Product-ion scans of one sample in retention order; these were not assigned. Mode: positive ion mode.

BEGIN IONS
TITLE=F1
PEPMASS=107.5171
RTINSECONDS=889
77.0058 12
78.9963 7
86.0072 100
87.0030 45
88.9791 7
89.9368 4
93.0214 9
95.0111 100
95.0322 9
96.0096 55
97.9517 7
98.0137 19
END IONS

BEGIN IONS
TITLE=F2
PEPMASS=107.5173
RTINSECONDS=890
76.9968 12
85.9466 6
86.0076 100
87.0047 41
88.9374 8
88.9524 10
95.0117 68
96.0088 25
97.0076 5
97.9519 7
98.0092 9
98.0616 4
104.0160 13
END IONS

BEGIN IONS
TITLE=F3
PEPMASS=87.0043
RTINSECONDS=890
83.9575 8
84.0093 20
87.0032 100
END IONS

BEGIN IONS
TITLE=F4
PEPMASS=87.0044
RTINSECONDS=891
77.0029 26
77.9973 31
84.0147 28
87.0050 100
END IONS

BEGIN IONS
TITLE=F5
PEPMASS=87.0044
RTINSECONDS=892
77.0020 31
77.9994 45
87.0026 100
END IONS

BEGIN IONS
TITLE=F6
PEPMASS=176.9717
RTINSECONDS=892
89.9548 15
106.9853 14
107.9507 15
114.9514 16
114.9703 18
125.0010 12
125.9674 12
126.0013 12
128.9532 27
130.9693 11
135.9447 19
138.9860 20
147.9882 23
149.0120 13
149.9878 17
153.9782 13
158.0020 22
158.9621 58
162.9243 22
162.9790 19
173.9686 13
176.9747 100
END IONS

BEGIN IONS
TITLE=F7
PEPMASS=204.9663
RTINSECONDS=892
105.0329 20
114.9734 25
116.9959 18
127.9805 21
128.0656 19
132.9779 20
139.9856 45
142.0083 26
160.0141 22
165.9616 22
169.0229 25
172.0256 43
176.9735 27
180.9594 36
185.0619 28
192.0398 100
194.9491 22
199.0528 30
200.9344 19
200.9857 26
201.0463 20
204.9693 86
END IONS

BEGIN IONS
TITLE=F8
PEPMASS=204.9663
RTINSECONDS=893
105.0325 11
114.9728 30
116.9764 11
123.9513 11
126.9542 14
128.9480 12
129.0741 10
152.9325 11
158.0128 14
160.0181 24
163.1290 12
169.0555 11
172.0259 53
176.0137 15
180.9103 11
181.0328 45
185.0598 13
187.0370 12
192.0386 100
193.0407 13
193.0638 16
202.0433 14
END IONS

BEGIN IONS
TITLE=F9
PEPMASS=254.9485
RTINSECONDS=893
138.1297 9
168.0538 10
168.9202 9
169.9332 21
177.9144 11
186.9377 13
195.9173 12
197.0207 13
203.9331 13
205.9225 12
205.9441 10
213.9229 100
214.9179 10
226.9533 10
229.0470 14
231.0279 12
231.9341 19
234.9267 11
234.9557 22
243.9217 14
249.0062 12
254.9460 52
END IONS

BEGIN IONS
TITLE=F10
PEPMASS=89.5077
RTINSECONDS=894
77.9996 7
86.0064 4
87.0043 100
END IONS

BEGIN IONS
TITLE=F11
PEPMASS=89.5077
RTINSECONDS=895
77.9983 9
86.0049 6
87.0047 100
END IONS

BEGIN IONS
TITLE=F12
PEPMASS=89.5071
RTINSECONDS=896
87.0043 100
END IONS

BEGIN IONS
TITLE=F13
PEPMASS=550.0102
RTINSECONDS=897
115.9592 6
133.9694 14
151.9822 4
470.9896 4
525.9908 8
526.9926 100
527.4944 28
527.9941 10
536.9886 6
537.9906 5
538.4991 12
538.9936 5
END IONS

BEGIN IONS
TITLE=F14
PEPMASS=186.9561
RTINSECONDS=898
84.9619 15
89.9409 16
105.0498 11
106.9451 11
114.9541 16
115.9816 11
117.9787 20
118.9392 11
125.9634 12
128.9491 15
136.9512 16
138.9510 10
145.9302 11
146.9629 12
147.9645 12
154.9550 9
161.9406 11
161.9720 16
163.9381 48
164.9458 12
180.0489 9
181.9516 100
END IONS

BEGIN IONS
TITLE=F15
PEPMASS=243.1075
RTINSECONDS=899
90.9444 30
95.0512 32
102.9715 34
105.0433 59
128.0589 55
131.0487 31
145.0538 31
147.0799 35
158.0718 34
159.9617 37
173.0695 37
185.0588 31
187.0363 100
189.0406 31
189.0618 69
190.0575 51
198.1540 37
201.0631 44
212.9535 34
213.0889 35
229.0834 32
240.8969 34
END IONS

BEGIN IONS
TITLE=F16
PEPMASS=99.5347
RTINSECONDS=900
78.0003 7
86.0067 5
87.0048 100
90.9472 7
96.0098 51
END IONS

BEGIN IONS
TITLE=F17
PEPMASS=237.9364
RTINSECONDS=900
97.9949 8
127.8613 9
149.9727 11
154.9644 12
155.9724 11
156.0994 7
163.0262 7
168.9248 19
169.9342 21
183.0877 7
183.9092 9
185.9298 11
186.9363 43
201.9234 40
203.9412 31
204.9490 50
213.9233 100
214.9225 11
219.9228 14
221.9584 9
224.9458 8
231.9303 17
END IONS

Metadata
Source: Citrus sinensis
Acquired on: maXis 4G
Preparation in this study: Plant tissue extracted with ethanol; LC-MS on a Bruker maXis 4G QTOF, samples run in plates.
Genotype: rootstock: Sour Orange
Material: Budwood
Strain: Parson Brown
Health: Survivor
Hlb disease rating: 1.5
Dataset: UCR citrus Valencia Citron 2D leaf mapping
